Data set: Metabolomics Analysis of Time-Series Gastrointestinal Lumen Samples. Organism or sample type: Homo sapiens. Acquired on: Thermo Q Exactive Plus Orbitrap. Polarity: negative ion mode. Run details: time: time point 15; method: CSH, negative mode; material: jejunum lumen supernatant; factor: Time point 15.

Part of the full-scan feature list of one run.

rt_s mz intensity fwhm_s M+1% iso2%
301 213.1347 1.5e5 9 - -
301 209.9335 1.0e5 6 - -
302 212.0140 9.4e5 4 - -
302 447.2169 1.3e5 4 - -
302 240.9445 9.2e4 5 - -
303 864.5870 6.1e5 4 44 25
303 212.0925 4.0e5 16 - -
303 484.3295 1.1e5 2 - -
303 268.9003 1.1e5 2 - -
303 606.4854 1.1e5 4 - -
303 139.0054 6.9e5 2 - -
303 288.9078 2.8e5 8 - -
303 445.2199 2.7e5 8 - -
303 508.3478 2.4e5 8 20 -
303 734.5328 1.8e5 3 30 -
303 758.5770 1.0e5 2 - -
304 481.3289 9.1e5 9 37 -
304 325.1832 2.7e5 3 - -
304 439.2818 2.1e5 2 - -
304 370.2425 2.0e5 3 - -
304 394.2613 1.9e5 3 - -
304 148.1116 1.7e5 4 - -
304 211.0660 1.0e5 7 - -
304 212.9262 2.9e5 3 - -
304 135.0343 2.4e5 27 - -
304 220.0188 1.5e5 3 - -
305 922.6277 4.2e5 5 - -
305 913.5376 3.7e5 2 19 -
305 896.6103 2.9e5 4 48 -
305 923.4972 2.8e5 2 - -
305 817.5184 2.5e5 3 - -
305 899.5213 2.1e5 2 - -
305 199.1691 1.8e5 4 - -
305 501.4145 1.4e5 3 - -
305 115.9191 1.3e5 2 - -
305 434.3368 1.4e5 6 - -
305 215.0814 1.2e5 4 - -
305 284.2667 1.9e5 2 - -
305 269.0874 1.4e5 6 - -
305 187.6387 1.1e5 4 - -
306 492.3605 7.4e5 8 - -
306 187.3828 6.2e5 4 - -
306 187.3882 3.3e5 4 - -
306 419.3184 3.2e5 7 - -
306 316.1029 2.8e5 6 - -
306 187.6338 2.7e5 4 - -
306 1500.0695 2.3e5 2 77 -
306 749.9180 1.9e5 3 - -
306 171.1375 1.9e5 4 - -
306 1467.1120 1.8e5 3 - -
306 507.3725 4.9e5 7 - -
306 749.1671 2.2e5 3 - -
306 256.0818 1.8e5 6 - -
307 197.0473 2.3e5 6 - -
307 140.9998 8.4e5 22 - -
307 358.1500 7.5e5 7 12 -
307 298.1288 3.3e5 6 - -
307 493.3584 1.5e5 4 - -
307 196.0237 1.4e5 4 - -
308 344.1344 3.4e5 7 - -
308 508.3734 1.7e5 3 - -
308 304.2152 1.5e5 4 - -
308 761.5796 8.4e5 4 62 -
308 423.4196 7.6e5 4 31 -
308 857.5979 6.5e5 4 42 -
308 699.6314 6.4e5 3 60 -
308 552.4072 6.2e5 3 35 -
308 449.3108 5.8e5 8 33 -
308 378.2747 4.2e5 8 - -
308 813.7171 3.9e5 3 68 -
308 413.3619 3.8e5 3 19 -
308 435.3439 3.5e5 3 - -
308 403.3332 3.0e5 3 - -
308 843.5830 2.9e5 4 - -
308 735.7222 2.8e5 2 - -
308 701.5600 2.2e5 1 63 -
308 393.3724 2.1e5 4 - -
308 137.0259 2.1e5 8 - -
308 890.6010 2.0e5 3 - -
308 543.3177 2.0e5 2 - -
308 559.4711 1.5e5 2 - -
308 465.3235 1.1e5 7 - -
309 541.3220 5.0e5 3 - -
309 304.2064 2.6e5 4 - -
309 287.9934 2.1e5 3 - -
309 230.0478 1.7e5 7 - -
309 467.3361 2.4e5 2 - -
309 121.0278 1.4e5 4 - -
309 445.3524 3.2e5 6 - -
310 173.9560 2.8e5 16 - -
310 232.9781 2.1e5 14 - -
310 425.3156 1.8e5 2 - -
310 332.2694 1.4e5 4 - -
310 262.0201 2.2e5 13 - -
311 588.4747 4.7e5 4 37 33
311 210.9304 4.1e5 14 - -
311 211.2261 3.0e5 9 - -
311 212.9263 2.8e5 5 - -
311 212.0993 2.3e5 2 - -
311 220.0190 1.6e5 5 - -
311 213.1326 1.5e5 6 - -
311 612.5193 1.3e5 3 - -
311 577.4126 1.2e5 8 - -
311 552.4988 1.2e5 3 - -
311 880.6171 3.5e5 4 50 -
311 156.9419 2.1e5 13 - -
311 292.9448 1.3e5 2 - -
312 155.9454 2.0e5 5 - -
312 334.1056 1.2e5 11 - -
312 382.9139 1.2e5 3 - -
312 358.9450 1.2e5 3 - -
312 403.3054 1.1e5 4 - -
312 215.0807 9.2e4 2 - -
312 234.9197 2.5e5 14 - -
312 297.9965 1.3e5 4 - -
313 126.9997 8.6e5 12 - -
313 286.9109 4.2e5 13 - -
313 445.2202 3.1e5 13 41 62
313 292.8905 2.3e5 15 - -
313 276.9906 1.0e5 3 - -
313 409.2435 1.6e5 2 - -
313 213.0882 1.4e5 3 - -
313 374.8934 1.2e5 6 - -
313 297.1520 9.3e4 21 - -
314 310.9011 2.1e5 13 - -
314 364.8882 1.0e5 3 - -
314 208.9335 7.2e5 14 - -
314 233.9230 1.6e5 8 - -
315 175.9517 1.0e5 13 - -
315 288.9077 2.4e5 13 - -
315 842.5896 2.1e5 4 - -
315 486.8986 1.0e5 19 - -
316 171.1376 1.8e5 4 - -
316 212.0216 3.9e5 1 - -
316 393.2832 2.1e5 8 - -
316 116.9269 1.8e5 6 - -
316 370.2426 1.7e5 9 - -
317 906.6218 2.0e5 4 - -
317 332.2698 1.1e5 4 - -
317 439.2822 2.2e5 6 23 26
317 137.0260 2.0e5 2 - -
317 212.0993 1.8e5 9 - -
317 213.0222 1.4e5 4 - -
318 508.3477 2.1e5 16 23 -
318 484.3285 1.4e5 3 - -
318 215.0810 1.1e5 6 - -
319 114.9347 1.1e5 10 - -
320 176.9479 2.9e5 15 - -
320 344.9292 1.2e5 3 - -
320 118.9679 9.8e4 4 - -
321 558.4639 2.4e5 3 - -
321 213.0220 1.2e5 2 - -
321 802.6025 1.0e5 3 - -
321 588.4746 3.2e5 3 31 19
321 798.6007 2.9e5 4 59 -
321 778.5586 1.5e5 3 - -
322 910.6282 3.8e5 4 56 30
322 201.0242 1.0e5 3 - -
322 922.6278 1.0e5 5 - -
322 370.8673 9.9e4 4 - -
323 115.9191 1.2e5 12 - -
323 118.0282 2.0e5 4 - -
323 146.0232 1.0e5 9 - -
324 302.0875 1.0e5 4 - -
324 227.2007 1.0e5 6 - -
324 140.9998 8.3e5 17 - -
324 446.3547 1.3e5 3 - -
324 286.1107 1.3e5 4 - -
324 186.1123 1.1e5 4 - -
324 862.6065 6.8e5 5 44 -
324 378.2749 4.9e5 8 - -
324 298.1290 4.0e5 5 - -
324 212.0502 2.4e5 6 - -
324 256.0820 1.7e5 5 - -
324 533.4044 1.5e5 5 - -
324 126.3433 1.3e5 4 - -
324 923.6316 1.1e5 3 - -
324 426.9319 1.1e5 7 - -
324 383.1733 1.1e5 3 - -
324 173.1168 1.1e5 7 - -
325 166.0314 3.0e5 11 - -
325 157.0855 1.3e5 5 - -
325 284.9895 1.2e5 9 - -
325 358.1501 9.5e5 5 22 -
325 445.3525 3.4e5 6 - -
325 403.3051 1.6e5 3 - -
325 287.9933 1.5e5 5 - -
325 269.0874 1.5e5 5 - -
325 418.9116 1.5e5 4 - -
325 414.8859 1.4e5 3 - -
325 221.1535 1.2e5 4 - -
326 293.1748 8.7e5 4 20 -
326 433.3339 7.1e5 5 28 -
326 449.3109 6.9e5 5 31 -
326 559.4712 6.5e5 4 35 -
326 419.3185 4.1e5 5 30 -
326 211.2258 2.7e5 3 - -
326 230.0479 2.6e5 6 - -
326 316.1031 2.3e5 5 - -
326 619.4600 2.0e5 2 24 -
326 672.4131 1.7e5 2 - -
326 393.2945 1.6e5 13 - -
326 379.2672 1.5e5 5 - -
326 437.4349 1.3e5 3 - -
326 864.6109 1.2e5 4 - -
326 336.9630 1.1e5 10 - -
326 344.1344 4.3e5 5 11 -
326 577.4129 2.0e5 5 - -
326 290.1751 1.3e5 5 - -
326 142.0395 1.1e5 2 - -
326 381.0079 1.0e5 15 - -
327 116.9709 1.8e5 3 - -
327 137.0257 1.0e5 3 - -
327 199.1692 1.2e5 3 - -
327 393.2831 2.8e5 6 - -
327 269.2479 1.4e5 2 - -
327 212.1026 9.9e4 6 - -
328 284.2667 2.0e5 9 - -
328 220.0189 1.7e5 4 - -
328 135.0343 2.6e5 18 - -
328 894.6324 2.4e5 3 54 -
328 325.1832 2.3e5 6 - -
328 508.3478 2.1e5 5 - -
329 483.3261 3.0e5 7 20 -
329 880.6174 2.2e5 2 29 -
329 218.9625 9.3e4 2 - -
329 1173.7571 1.9e5 4 103 -
329 334.1054 9.6e4 4 - -
330 482.3315 2.4e5 9 - -
330 370.2428 1.8e5 3 - -
330 116.9269 1.7e5 4 - -
330 288.9079 1.4e5 4 - -
330 121.0279 1.4e5 6 - -
331 463.3754 2.8e5 4 - -
331 537.3976 2.0e5 4 - -
331 477.3602 2.0e5 4 - -
331 792.5746 1.7e5 4 - -
331 383.1734 1.5e5 3 - -
331 118.3494 8.3e5 4 - -
331 118.3521 4.3e5 4 - -
331 467.3646 3.0e5 4 - -
331 118.6003 2.7e5 4 - -
331 855.7790 2.6e5 3 58 -
331 513.3787 2.4e5 4 - -
331 299.0051 2.0e5 5 - -
331 479.3563 1.4e5 3 - -
331 118.6028 1.4e5 4 - -
331 391.3023 9.3e4 5 - -
332 212.0142 9.6e5 4 17 -
332 212.0209 8.3e5 3 - -
332 516.4039 3.0e5 4 26 -
332 212.0508 2.6e5 11 - -
332 477.3928 9.6e4 4 - -
332 1175.7733 6.2e5 4 108 56
332 536.3939 5.1e5 5 - -
332 298.1290 2.1e5 5 - -
332 561.4508 1.5e5 3 - -
332 127.3438 1.2e5 4 - -
333 431.3880 8.3e5 4 35 -
333 211.2267 2.0e5 3 - -
334 212.1000 2.4e5 3 - -
334 804.5743 1.6e5 3 - -
334 450.3130 1.3e5 2 - -
335 213.1361 1.5e5 7 - -
335 292.9449 1.1e5 10 - -
335 439.2820 1.8e5 4 - -
335 394.2616 1.6e5 4 - -
335 175.9517 1.0e5 10 - -
335 268.9004 9.8e4 2 - -
336 334.1057 1.1e5 6 - -
336 174.9523 7.1e5 55 - -
336 232.9781 2.2e5 18 - -
336 602.5031 1.9e5 4 - -
337 286.9109 3.9e5 27 - -
337 288.9078 2.6e5 25 - -
337 590.4912 1.5e5 3 - -
338 176.9479 2.8e5 27 - -
338 234.9197 2.7e5 21 - -
338 310.9012 1.7e5 12 - -
338 578.4589 1.2e5 3 - -
338 446.2221 1.0e5 5 - -
338 212.0550 4.3e5 30 - -
339 212.0136 8.4e5 3 6 -
339 212.0450 1.2e5 3 - -
339 426.9320 1.1e5 13 - -
339 366.9924 1.0e5 4 - -
339 344.9293 1.3e5 3 - -
339 227.2006 1.0e5 12 - -
339 209.9334 1.0e5 3 - -
340 126.9997 9.3e5 7 - -
340 812.6164 1.3e5 3 - -
340 844.6078 1.0e5 4 - -
340 582.5089 4.9e5 4 42 -
340 536.5033 2.9e5 4 22 -
340 561.4878 2.7e5 3 - -
340 777.5636 1.4e5 3 - -
340 404.8959 1.3e5 3 - -
341 599.4989 9.4e5 4 32 -
341 876.6221 9.2e5 4 46 -
341 609.4875 1.4e5 3 - -
341 382.9143 1.3e5 5 - -
342 445.2201 3.1e5 13 - -
342 292.8905 2.3e5 34 - -
342 447.2171 1.5e5 13 - -
342 878.6286 1.2e5 4 - -
342 370.8674 1.1e5 4 - -
342 409.2436 9.9e4 5 - -
343 545.4561 1.2e5 3 - -
343 297.1523 1.1e5 3 - -
343 211.2276 1.8e5 5 - -
343 209.9334 9.5e4 4 - -
344 126.9997 9.4e5 6 - -
344 396.9294 1.6e5 7 - -
344 220.0190 1.6e5 2 - -
344 474.8523 1.0e5 3 - -
344 908.6479 2.8e5 4 - -
344 932.5233 2.2e5 5 75 -
344 297.9967 1.7e5 12 - -
345 212.0483 2.2e5 4 - -
345 920.0162 1.8e5 4 - -
345 909.6524 1.5e5 4 - -
345 214.0648 1.3e5 7 - -
345 215.0809 1.0e5 3 - -
346 212.0208 9.1e5 6 - -
346 212.0138 7.2e5 3 - -
346 496.8892 1.0e5 3 - -
346 598.4959 2.9e5 4 - -
346 932.0205 2.5e5 4 - -
346 418.9117 1.3e5 3 - -
346 622.5397 1.1e5 3 - -
346 146.9644 9.5e4 4 - -
347 919.0133 3.2e5 5 96 -
347 894.6328 2.0e5 4 63 -
347 137.0260 1.2e5 7 - -
347 121.0279 1.1e5 2 - -
347 600.4936 1.4e5 3 - -
347 135.0342 2.4e5 7 - -
348 310.9011 1.7e5 5 - -
348 114.9347 1.1e5 3 - -
348 330.9991 1.0e5 11 - -
348 486.8986 9.8e4 9 - -
348 446.2224 9.3e4 7 - -
348 393.2943 1.5e5 8 - -
349 489.4180 1.2e5 2 - -
349 513.4622 1.3e5 3 - -
350 601.3138 5.8e5 5 38 -
350 156.9419 2.0e5 26 - -
350 116.0238 9.6e4 4 - -
350 600.3190 5.8e5 5 - -
350 626.3354 2.0e5 3 50 -
350 215.0810 9.7e4 5 - -
351 212.0204 8.6e5 2 - -
351 847.9857 1.6e5 6 - -
351 860.4917 1.4e5 3 87 -
351 175.9517 1.1e5 2 - -
352 314.9268 2.5e5 51 - -
352 988.6363 1.7e5 2 - -
352 561.4874 1.7e5 3 - -
352 817.4738 1.2e5 1 82 -
352 847.4848 1.6e5 3 - -
352 215.0814 9.3e4 3 - -
354 212.1267 7.9e5 3 - -
354 214.0647 1.3e5 3 - -
354 156.9795 1.1e5 2 - -
354 210.9304 3.6e5 27 - -
354 135.0342 2.1e5 6 - -
354 574.4957 6.6e5 4 36 30
354 477.3912 2.6e5 4 39 -
354 598.5401 1.9e5 4 - -
354 491.3764 1.8e5 4 - -
354 213.1341 1.5e5 10 - -
354 595.5409 1.5e5 4 - -
354 463.3754 1.1e5 3 - -
355 493.3718 1.7e5 3 - -
355 601.5147 1.4e5 3 - -
355 911.0153 1.2e5 3 123 -
356 571.4960 2.6e5 4 52 19
356 381.0080 1.3e5 3 - -
356 215.0814 1.3e5 2 - -
356 142.0395 1.0e5 3 - -
357 214.0648 1.1e5 5 - -
357 227.2007 1.1e5 15 - -
357 126.9997 8.7e5 3 - -
357 171.1377 2.0e5 4 - -
357 414.8859 1.3e5 11 - -
357 268.9002 9.3e4 3 - -
357 890.6383 9.3e5 4 52 18
357 826.6320 2.5e5 3 51 -
357 211.2259 2.5e5 2 - -
357 116.9269 1.3e5 2 - -
357 651.4748 1.3e5 3 - -
357 213.0152 9.2e4 11 - -
359 212.0516 2.3e5 10 - -
359 393.2945 2.0e5 7 - -
360 269.2479 1.0e5 5 - -
360 256.0818 1.0e5 7 - -
360 316.1030 2.1e5 8 - -
360 358.9937 1.8e5 7 - -
360 358.9450 1.4e5 8 - -
360 383.1736 1.2e5 7 - -
